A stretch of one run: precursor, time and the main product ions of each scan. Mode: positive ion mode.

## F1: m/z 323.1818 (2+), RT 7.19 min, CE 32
{84.0446 / 144, 86.0965 / 999, 87.0999 / 47, 99.0554 / 44, 101.0710 / 292, 117.0660 / 60, 129.0666 / 74, 132.1022 / 395, 145.0612 / 80, 146.0920 / 53, 208.8837 / 51, 218.8689 / 57, 235.1236 / 40, 240.0986 / 63, 245.1856 / 42, 255.1089 / 60, 257.1232 / 65, 290.1466 / 65, 308.9313 / 53, 401.1810 / 76}

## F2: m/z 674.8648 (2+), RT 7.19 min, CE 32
{101.0709 / 206, 110.0715 / 278, 120.0809 / 65, 129.0659 / 81, 129.1023 / 999, 130.0501 / 223, 136.0758 / 275, 143.1181 / 82, 145.0601 / 78, 147.0764 / 446, 171.1127 / 235, 198.0886 / 93, 202.0830 / 69, 216.0981 / 108, 228.1350 / 219, 250.1187 / 105, 275.1727 / 391, 292.1652 / 209, 312.1301 / 62, 353.1832 / 81, 389.1783 / 76, 438.2349 / 201, 443.2258 / 65, 552.2792 / 314, 553.2734 / 90, 554.2594 / 64, 571.2836 / 95, 665.3605 / 224, 665.8562 / 73, 666.3579 / 233, 674.8626 / 784, 684.3715 / 106, 778.4477 / 141, 797.4486 / 84, 906.5103 / 103, 1074.5427 / 89}

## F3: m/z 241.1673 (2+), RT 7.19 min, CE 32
{55.0547 / 72, 55.9347 / 72, 63.1899 / 50, 79.0540 / 72, 81.0700 / 999, 84.0807 / 411, 84.9595 / 57, 86.0971 / 122, 99.0806 / 517, 100.0758 / 158, 129.0657 / 50, 160.6011 / 50, 174.1207 / 126, 174.6225 / 65, 181.1342 / 94, 183.9122 / 607, 200.1534 / 70, 201.9234 / 207, 203.9355 / 68, 209.1249 / 79, 211.0284 / 92, 214.1550 / 117, 215.8536 / 68, 223.1607 / 175, 227.0207 / 425, 227.9394 / 155, 229.0019 / 326, 229.9180 / 74, 236.1653 / 212, 243.0204 / 161, 302.7943 / 69, 304.2325 / 65, 321.2534 / 265, 365.2450 / 413}

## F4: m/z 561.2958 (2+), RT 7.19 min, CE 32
{84.0446 / 693, 84.0809 / 618, 86.0965 / 999, 101.0709 / 271, 102.0553 / 270, 110.0718 / 902, 120.0815 / 184, 129.1022 / 940, 130.0500 / 355, 130.0868 / 132, 136.0752 / 473, 147.0768 / 256, 147.1132 / 243, 156.0756 / 126, 181.0621 / 222, 209.0938 / 127, 226.1193 / 200, 227.0656 / 180, 244.1337 / 114, 261.1556 / 255, 355.1443 / 126, 356.1070 / 214, 424.2174 / 405, 468.1982 / 118, 469.1913 / 206, 523.2844 / 252, 552.2913 / 545, 552.7905 / 403, 554.6389 / 346, 554.9623 / 442, 555.2976 / 229, 581.2847 / 124, 582.2837 / 127, 636.3711 / 173, 722.3923 / 117, 749.4081 / 133}

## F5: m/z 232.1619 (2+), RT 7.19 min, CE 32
{60.0445 / 140, 77.3397 / 130, 81.0699 / 883, 84.0808 / 625, 85.0285 / 999, 99.0803 / 296, 112.1115 / 168, 120.3699 / 163, 143.0701 / 466, 151.1172 / 230, 165.1146 / 346, 173.0804 / 244, 174.1240 / 624, 174.6212 / 201, 183.9121 / 995, 185.9262 / 152, 187.1646 / 188, 199.9423 / 365, 200.1525 / 459, 201.0458 / 238, 201.9210 / 238, 209.1629 / 137, 213.9584 / 184, 214.1508 / 210, 215.1778 / 278, 217.9540 / 512, 218.0328 / 142, 219.0261 / 253, 223.1726 / 153, 224.1833 / 784, 236.1634 / 279, 321.2533 / 264, 365.2441 / 325}

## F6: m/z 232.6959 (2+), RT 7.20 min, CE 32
{55.0549 / 121, 69.0703 / 111, 81.0702 / 519, 84.0812 / 344, 84.9601 / 209, 85.0285 / 617, 86.0967 / 166, 99.0811 / 216, 100.1124 / 106, 143.0701 / 418, 151.1189 / 139, 155.0395 / 268, 165.1157 / 236, 173.0487 / 658, 173.0783 / 141, 174.1254 / 279, 183.0340 / 127, 183.9131 / 494, 187.1647 / 158, 188.1184 / 115, 189.0179 / 207, 199.9442 / 130, 200.1546 / 286, 201.0469 / 999, 205.0127 / 326, 209.1585 / 140, 215.1778 / 257, 215.6796 / 113, 217.9541 / 225, 219.0228 / 610, 220.9970 / 183, 224.1827 / 650, 224.6836 / 140, 321.2583 / 132, 342.2226 / 97, 365.2418 / 166}

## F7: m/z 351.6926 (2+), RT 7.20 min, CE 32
{57.2403 / 69, 60.5060 / 65, 80.4434 / 64, 84.0445 / 200, 86.0965 / 999, 87.0559 / 82, 110.0717 / 84, 115.0507 / 136, 129.1026 / 63, 132.1016 / 488, 150.3548 / 72, 217.4370 / 80, 218.8683 / 139, 312.1283 / 88, 337.1258 / 97, 558.5705 / 77}

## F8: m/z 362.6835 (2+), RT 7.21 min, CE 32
{57.7210 / 225, 67.1628 / 205, 76.9870 / 237, 86.0970 / 999, 95.3381 / 240, 120.7871 / 208, 132.1030 / 498, 174.6130 / 244, 259.0354 / 238, 302.7726 / 379, 455.8177 / 249, 480.1833 / 265, 565.2578 / 255}

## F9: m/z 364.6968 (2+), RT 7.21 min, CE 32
{70.0653 / 202, 84.0448 / 175, 86.0966 / 220, 88.0396 / 291, 110.0718 / 801, 116.0704 / 554, 133.0616 / 330, 136.0758 / 999, 165.0553 / 132, 167.0934 / 172, 178.0617 / 133, 182.0827 / 262, 195.0887 / 391, 197.1293 / 126, 236.1656 / 155, 239.1489 / 111, 244.0942 / 193, 281.1767 / 151, 295.1740 / 229, 299.1996 / 195, 323.6868 / 124, 337.6840 / 258, 341.6933 / 123, 346.6871 / 293, 347.1893 / 153, 355.6958 / 226, 356.1944 / 120, 376.1645 / 250, 385.2581 / 138, 426.2791 / 208, 444.2856 / 174, 454.2661 / 201, 484.3221 / 313, 635.3342 / 126, 653.3758 / 182, 654.3547 / 124}

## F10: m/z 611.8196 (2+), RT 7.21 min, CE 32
{86.0965 / 963, 101.0710 / 261, 102.0546 / 101, 110.0716 / 999, 119.0817 / 878, 120.0812 / 232, 129.1024 / 658, 130.0863 / 122, 136.0759 / 460, 147.1126 / 194, 166.0612 / 147, 181.0616 / 103, 195.0763 / 348, 201.1235 / 117, 209.0916 / 137, 212.1025 / 107, 217.0804 / 143, 226.1208 / 135, 230.1134 / 746, 234.1239 / 113, 244.1307 / 110, 245.0770 / 452, 251.1492 / 247, 261.1553 / 372, 345.1434 / 190, 358.1595 / 292, 424.2198 / 511, 471.2498 / 119, 523.2886 / 301, 603.3171 / 129, 611.8241 / 259, 636.3678 / 213, 749.4539 / 131, 878.4876 / 98, 993.5262 / 582, 994.5275 / 181}

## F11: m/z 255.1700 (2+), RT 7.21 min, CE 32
{55.0548 / 83, 70.0659 / 47, 70.5519 / 43, 72.0812 / 86, 79.0547 / 52, 81.0700 / 999, 82.0736 / 43, 83.0854 / 46, 97.0757 / 67, 99.0807 / 678, 114.1027 / 999, 117.0904 / 59, 148.0383 / 46, 168.1280 / 61, 174.1266 / 74, 188.1221 / 100, 196.9173 / 54, 197.1280 / 71, 215.1647 / 114, 223.0641 / 101, 225.0456 / 81, 227.0188 / 52, 228.1535 / 106, 236.1632 / 56, 237.1585 / 255, 237.6615 / 73, 240.9365 / 104, 241.0387 / 133, 246.1682 / 112, 246.6661 / 49, 290.2113 / 550, 291.2149 / 122, 349.2583 / 318, 350.2621 / 84}

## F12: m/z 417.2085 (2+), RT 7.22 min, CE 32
{74.0602 / 73, 84.0442 / 86, 105.0704 / 43, 110.0719 / 73, 168.0583 / 74, 176.0688 / 58, 188.0735 / 49, 190.0571 / 68, 203.1037 / 60, 236.1379 / 96, 367.0981 / 55, 417.2093 / 999, 603.3250 / 107}

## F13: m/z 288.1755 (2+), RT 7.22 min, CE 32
{67.0551 / 96, 81.0699 / 152, 84.0807 / 999, 85.0652 / 91, 99.0447 / 170, 101.0452 / 100, 109.0652 / 110, 110.0719 / 128, 129.1028 / 123, 258.1469 / 134, 270.6674 / 105, 279.1697 / 671, 279.6700 / 174, 288.1767 / 875, 314.2131 / 98}

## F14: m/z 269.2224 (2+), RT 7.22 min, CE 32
{58.0654 / 255, 58.4301 / 182, 61.5880 / 152, 79.7039 / 154, 81.0702 / 310, 84.0451 / 148, 84.0806 / 999, 86.0961 / 458, 112.1121 / 524, 112.1509 / 152, 119.6000 / 214, 123.0417 / 453, 127.1231 / 263, 128.1128 / 384, 128.7091 / 206, 129.1384 / 550, 159.9035 / 172, 181.0828 / 909, 184.1837 / 179, 197.5806 / 177, 202.2397 / 168, 229.2379 / 261, 251.2092 / 200, 251.7057 / 330, 260.2182 / 306, 260.7125 / 226, 263.1975 / 223, 327.5278 / 177, 426.1610 / 193}

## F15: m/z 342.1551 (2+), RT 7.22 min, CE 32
{53.5630 / 426, 86.0966 / 874, 302.7954 / 999}

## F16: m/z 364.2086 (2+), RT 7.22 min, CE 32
{56.1876 / 132, 70.0647 / 230, 84.0444 / 999, 86.0967 / 720, 88.0393 / 548, 101.0708 / 278, 110.0714 / 366, 116.0705 / 759, 122.0964 / 153, 129.0654 / 184, 131.2986 / 143, 132.1010 / 250, 133.0614 / 516, 136.0753 / 567, 195.0849 / 299, 197.1291 / 637, 216.4922 / 157, 239.1479 / 238, 243.1340 / 247, 244.0922 / 304, 254.1479 / 437, 268.1325 / 155, 295.1756 / 160, 337.6761 / 187, 341.1808 / 238, 346.6906 / 210, 385.2513 / 250, 484.3217 / 487}

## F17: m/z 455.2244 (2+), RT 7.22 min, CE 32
{65.4560 / 277, 84.0446 / 821, 86.0964 / 913, 101.0718 / 371, 110.0716 / 999, 129.0651 / 446, 132.1017 / 372, 133.7662 / 292, 136.0859 / 320, 164.0835 / 413, 455.2254 / 538}

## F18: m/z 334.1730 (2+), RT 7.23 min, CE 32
{51.5797 / 999, 74.5203 / 832, 514.7813 / 862}

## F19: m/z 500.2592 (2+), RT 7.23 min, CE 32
{70.0653 / 563, 72.0807 / 120, 74.0603 / 92, 83.0606 / 67, 84.0444 / 352, 84.0808 / 317, 86.0965 / 729, 88.0395 / 147, 101.0704 / 106, 102.0549 / 106, 110.0716 / 999, 120.0810 / 454, 129.0671 / 71, 129.1021 / 310, 136.0751 / 169, 141.1031 / 65, 156.0776 / 128, 166.0617 / 70, 183.1137 / 65, 201.1235 / 576, 229.1201 / 87, 231.1133 / 201, 235.1165 / 112, 460.2796 / 68, 483.2891 / 81, 488.2694 / 78, 493.5862 / 199, 493.9104 / 152, 494.2489 / 98, 500.2589 / 143, 527.2726 / 73, 579.6601 / 75, 579.9958 / 81, 585.6684 / 329, 591.3335 / 179, 591.6591 / 120}

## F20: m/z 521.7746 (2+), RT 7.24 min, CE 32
{84.0444 / 471, 84.0807 / 384, 86.0964 / 467, 102.0551 / 999, 110.0718 / 152, 129.1024 / 861, 130.0508 / 140, 130.0859 / 197, 136.0760 / 117, 140.0704 / 283, 147.1130 / 372, 167.0814 / 151, 185.0923 / 264, 185.1643 / 136, 195.0768 / 272, 209.0921 / 182, 213.0872 / 270, 213.1583 / 108, 226.1190 / 278, 241.0811 / 479, 243.1384 / 176, 244.1298 / 272, 259.0923 / 477, 261.1555 / 930, 324.1185 / 268, 342.1284 / 334, 360.2246 / 954, 361.2271 / 117, 453.1541 / 135, 459.2933 / 637, 460.2971 / 99, 471.1714 / 590, 472.1740 / 99, 572.3802 / 334, 584.2557 / 299, 701.4304 / 165}

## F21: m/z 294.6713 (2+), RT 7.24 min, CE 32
{60.0447 / 80, 84.0447 / 111, 86.0965 / 999, 87.0996 / 42, 101.0711 / 311, 105.0660 / 171, 132.1023 / 324, 181.0614 / 62, 199.0740 / 42, 216.0979 / 325, 233.1228 / 41, 327.1320 / 55, 344.1550 / 254, 457.2399 / 40}

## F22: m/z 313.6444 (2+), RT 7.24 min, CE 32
{86.0965 / 687, 91.0544 / 221, 149.0231 / 109, 162.5517 / 45, 176.5497 / 51, 177.5563 / 44, 191.5534 / 39, 242.0981 / 47, 257.1022 / 52, 265.0193 / 42, 270.1253 / 45, 278.0454 / 74, 281.0528 / 236, 281.1164 / 50, 282.0509 / 57, 283.0305 / 88, 297.0462 / 47, 298.1075 / 53, 298.5674 / 45, 298.6389 / 343, 299.0630 / 888, 299.1402 / 98, 300.0625 / 247, 313.6447 / 999, 352.0927 / 109, 382.1010 / 80, 483.1866 / 98, 513.1934 / 122}

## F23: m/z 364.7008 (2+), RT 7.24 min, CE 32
{70.0651 / 79, 84.0446 / 999, 86.0965 / 606, 88.0390 / 138, 101.0708 / 318, 108.0806 / 89, 112.1123 / 100, 116.0706 / 187, 122.0968 / 265, 129.0659 / 203, 132.1026 / 354, 133.0612 / 140, 141.0656 / 140, 169.1343 / 124, 197.1288 / 484, 210.0887 / 101, 221.1281 / 73, 226.1194 / 201, 228.0970 / 78, 235.1239 / 118, 239.1514 / 78, 243.1349 / 164, 243.6366 / 71, 244.0927 / 94, 254.1521 / 327, 268.1298 / 86, 313.1852 / 118, 315.6701 / 78, 323.1723 / 183, 324.6750 / 67, 341.1824 / 175, 346.2396 / 101, 358.2116 / 79, 451.2265 / 80, 469.2446 / 94, 484.3266 / 136}

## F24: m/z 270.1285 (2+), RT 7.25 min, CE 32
{66.8141 / 301, 79.1851 / 304, 86.0967 / 999, 99.6073 / 299, 100.9403 / 346, 270.1300 / 887, 426.1644 / 540, 504.1784 / 327}

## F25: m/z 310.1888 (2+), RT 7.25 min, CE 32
{86.0963 / 703, 110.0712 / 757, 126.5457 / 168, 130.0505 / 213, 136.0764 / 213, 137.8950 / 183, 142.1435 / 158, 156.0772 / 999, 163.2558 / 159, 216.2108 / 160, 263.8947 / 222, 269.1616 / 409, 292.1779 / 386, 315.1894 / 216, 470.2565 / 285}

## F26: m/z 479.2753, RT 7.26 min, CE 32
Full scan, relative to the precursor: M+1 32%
{69.0700 / 27, 81.0699 / 25, 84.0444 / 31, 84.0810 / 19, 101.0712 / 25, 108.0812 / 17, 110.0714 / 18, 117.0698 / 14, 120.0807 / 22, 125.0964 / 22, 129.0701 / 17, 130.0496 / 41, 143.0857 / 29, 149.1202 / 14, 157.1022 / 24, 167.0862 / 17, 185.0964 / 73, 201.1258 / 15, 203.1073 / 35, 206.0807 / 28, 220.0929 / 19, 220.1387 / 14, 234.1488 / 28, 236.1551 / 16, 237.1200 / 34, 297.1848 / 23, 315.1961 / 30, 318.2086 / 36, 332.2215 / 25, 350.2325 / 82, 363.2276 / 45, 433.2641 / 17, 434.2717 / 34, 461.2667 / 30, 462.2501 / 22, 479.2809 / 999}

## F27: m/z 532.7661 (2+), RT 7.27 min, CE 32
{84.0446 / 112, 84.0809 / 203, 86.0968 / 125, 102.0552 / 97, 110.0712 / 172, 116.1744 / 27, 120.0814 / 36, 129.1029 / 174, 130.0867 / 85, 140.0704 / 35, 147.1143 / 72, 185.0934 / 31, 201.1223 / 38, 209.0948 / 36, 226.1163 / 27, 241.0831 / 51, 259.0937 / 54, 283.1372 / 34, 302.7513 / 41, 342.1273 / 38, 403.2238 / 41, 416.2140 / 140, 471.1720 / 66, 493.1529 / 35, 514.2729 / 38, 524.2646 / 45, 532.7656 / 999, 599.2707 / 41, 914.4862 / 33, 918.4287 / 32}

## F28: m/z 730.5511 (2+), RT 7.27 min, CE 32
{101.0707 / 111, 110.0714 / 332, 119.0816 / 106, 129.1024 / 360, 136.0753 / 129, 142.1231 / 113, 157.0983 / 90, 187.1442 / 312, 197.1286 / 395, 215.1391 / 370, 230.1145 / 76, 261.1570 / 89, 310.2119 / 275, 460.2809 / 353, 461.2854 / 114, 620.9842 / 227, 621.3185 / 235, 621.6471 / 119, 658.6750 / 180, 659.0042 / 120, 659.3465 / 129, 882.4470 / 80, 921.9695 / 77, 922.4614 / 152, 922.9617 / 70, 930.9675 / 980, 931.4661 / 999, 931.9658 / 562, 932.4546 / 141, 979.5050 / 85, 980.0026 / 72, 987.5056 / 174, 988.0075 / 160, 988.5078 / 110, 1038.0186 / 83, 1038.5398 / 95}

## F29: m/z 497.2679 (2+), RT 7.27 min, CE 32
{72.0808 / 195, 74.0600 / 114, 84.0446 / 328, 84.0808 / 258, 86.0965 / 975, 88.0396 / 178, 102.0550 / 226, 110.0716 / 378, 120.0812 / 134, 129.1023 / 538, 130.0863 / 106, 136.0758 / 467, 147.1126 / 162, 181.0611 / 324, 185.1654 / 150, 199.0706 / 173, 199.1795 / 181, 201.1241 / 116, 209.0930 / 114, 213.1595 / 68, 217.0818 / 931, 226.1201 / 134, 227.1746 / 160, 235.1468 / 117, 244.1316 / 128, 245.0770 / 999, 246.0785 / 74, 261.1565 / 339, 358.1591 / 302, 424.2176 / 335, 523.2880 / 352, 524.2848 / 68, 636.3691 / 364, 637.3744 / 96, 749.4557 / 251, 750.4466 / 78}

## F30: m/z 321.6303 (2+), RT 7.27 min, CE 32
{60.6345 / 181, 80.5392 / 207, 80.7537 / 195, 86.0963 / 999, 132.1015 / 286, 219.1973 / 201, 370.0790 / 270, 389.3315 / 192, 398.0768 / 319, 597.6016 / 210}

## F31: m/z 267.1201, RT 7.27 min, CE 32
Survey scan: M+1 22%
{120.0814 / 268, 267.1206 / 999}

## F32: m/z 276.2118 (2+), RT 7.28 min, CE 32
{51.1278 / 186, 58.0656 / 495, 70.4146 / 201, 80.0328 / 215, 84.0812 / 625, 112.1117 / 449, 120.0814 / 825, 129.1394 / 200, 133.1018 / 218, 218.8668 / 342, 220.6596 / 447, 220.8858 / 228, 229.1632 / 243, 231.1104 / 443, 244.6972 / 414, 245.1990 / 227, 252.6663 / 999, 267.6973 / 501, 302.7674 / 239}

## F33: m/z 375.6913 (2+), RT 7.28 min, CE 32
{80.2075 / 48, 84.0445 / 146, 86.0964 / 999, 87.1000 / 334, 102.0551 / 107, 129.0660 / 72, 129.4001 / 55, 132.1021 / 804, 133.1050 / 452, 141.0648 / 64, 180.3521 / 64, 197.1285 / 349, 198.1302 / 359, 215.1384 / 459, 216.1427 / 657, 225.1250 / 81, 226.1263 / 166, 243.1357 / 70, 244.1395 / 255, 282.2226 / 50, 357.2163 / 70}

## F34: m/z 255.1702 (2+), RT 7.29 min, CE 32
{67.5520 / 244, 81.0701 / 331, 84.9601 / 307, 111.4101 / 274, 120.0883 / 254, 207.4544 / 233, 223.0654 / 693, 225.0419 / 611, 227.0200 / 619, 237.1623 / 465, 238.1006 / 586, 240.9370 / 813, 241.0384 / 999, 255.1740 / 423, 257.0315 / 277, 314.4074 / 275}

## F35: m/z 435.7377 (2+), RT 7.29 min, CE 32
{70.0655 / 168, 72.0810 / 999, 88.0393 / 153, 96.0435 / 54, 98.0962 / 54, 112.0874 / 75, 113.0710 / 333, 114.0552 / 197, 115.0865 / 60, 141.0658 / 81, 152.0707 / 151, 175.1184 / 67, 183.1127 / 79, 195.1133 / 159, 201.1246 / 137, 212.1395 / 878, 213.1243 / 75, 229.1180 / 111, 239.1502 / 86, 240.1341 / 388, 251.1389 / 174, 274.1883 / 111, 279.1367 / 90, 287.1368 / 158, 403.2304 / 400, 405.7032 / 198, 406.2125 / 76, 418.2605 / 51, 427.2264 / 59, 502.2954 / 70, 514.2626 / 58, 532.2740 / 427, 533.2781 / 69, 631.3414 / 667, 632.3445 / 167, 740.3925 / 115}

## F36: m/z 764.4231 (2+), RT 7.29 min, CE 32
{110.0715 / 759, 129.1025 / 989, 130.0506 / 496, 147.0768 / 749, 185.1648 / 999, 209.0925 / 267, 212.1024 / 344, 213.0874 / 288, 213.1596 / 618, 226.1192 / 463, 231.0975 / 391, 241.0821 / 381, 242.1504 / 280, 243.1432 / 569, 257.1214 / 510, 258.1088 / 400, 259.0930 / 301, 275.1358 / 335, 341.2198 / 393, 360.1407 / 278, 403.2310 / 512, 500.2459 / 223, 517.2758 / 897, 572.2941 / 220, 616.3410 / 929, 700.3507 / 322, 715.4100 / 595, 755.4232 / 278, 755.9197 / 307, 764.4214 / 469, 813.4399 / 364, 828.4929 / 308, 912.5015 / 457, 957.5379 / 325, 1011.5731 / 228, 1187.6348 / 326}

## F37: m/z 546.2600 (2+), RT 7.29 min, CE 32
{84.0447 / 58, 84.0812 / 42, 86.0965 / 143, 87.0556 / 60, 88.0394 / 42, 102.0554 / 55, 110.0716 / 187, 115.0875 / 55, 120.0814 / 999, 121.0849 / 49, 183.1501 / 47, 249.1245 / 118, 255.1088 / 45, 267.1338 / 255, 348.1390 / 59, 356.6534 / 75, 386.1804 / 52, 390.6864 / 62, 399.1989 / 460, 399.7011 / 146, 404.6866 / 51, 413.1949 / 79, 472.7356 / 52, 486.7329 / 57, 501.2060 / 101, 537.2571 / 89, 587.2607 / 62, 598.2230 / 61, 615.2494 / 363, 616.2480 / 63, 797.4036 / 118, 825.3870 / 360, 826.3841 / 122}

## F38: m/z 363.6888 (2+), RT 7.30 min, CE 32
{110.0714 / 764, 122.0721 / 268, 131.0866 / 100, 136.0758 / 999, 150.0665 / 166, 165.0540 / 334, 167.0930 / 469, 178.0614 / 443, 182.0813 / 395, 185.0966 / 113, 195.0874 / 983, 201.1282 / 129, 234.1502 / 107, 241.1431 / 107, 246.6351 / 89, 255.1404 / 132, 297.1862 / 452, 315.1948 / 587, 316.2025 / 91, 317.1700 / 161, 318.2047 / 314, 319.1343 / 266, 331.6820 / 139, 333.2062 / 148, 336.6721 / 141, 341.1242 / 150, 345.6776 / 458, 346.1841 / 95, 354.6831 / 241, 355.1844 / 108, 376.1610 / 406, 424.2654 / 101, 442.2635 / 122, 509.2747 / 144, 527.2864 / 185, 651.3420 / 115}

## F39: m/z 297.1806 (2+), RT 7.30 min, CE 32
{265.0194 / 72, 281.0514 / 220, 283.0296 / 176, 299.0619 / 999, 300.0638 / 74}

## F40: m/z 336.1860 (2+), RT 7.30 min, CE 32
{91.0548 / 51, 110.0715 / 435, 119.0496 / 76, 136.0758 / 999, 137.0791 / 53, 156.0769 / 611, 159.1178 / 68, 201.1275 / 57, 288.1476 / 40, 299.2023 / 77, 301.1301 / 75, 304.1799 / 54, 309.1722 / 110, 313.1851 / 93, 317.2128 / 44, 318.1748 / 198, 318.6745 / 42, 319.1404 / 280, 444.2848 / 139, 462.2959 / 107, 472.2817 / 77, 490.2903 / 67}

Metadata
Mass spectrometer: Thermo Q Exactive HF-X Orbitrap
Study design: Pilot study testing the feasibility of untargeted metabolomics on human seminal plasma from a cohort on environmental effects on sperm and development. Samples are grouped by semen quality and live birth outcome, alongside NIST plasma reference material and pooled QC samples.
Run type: pooled QC
Sample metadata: chromatography: Reversed phase; Acquity UPLC HSS T3 C18 (100 x 2.1mm, 1.8um); material: Seminal plasma
Data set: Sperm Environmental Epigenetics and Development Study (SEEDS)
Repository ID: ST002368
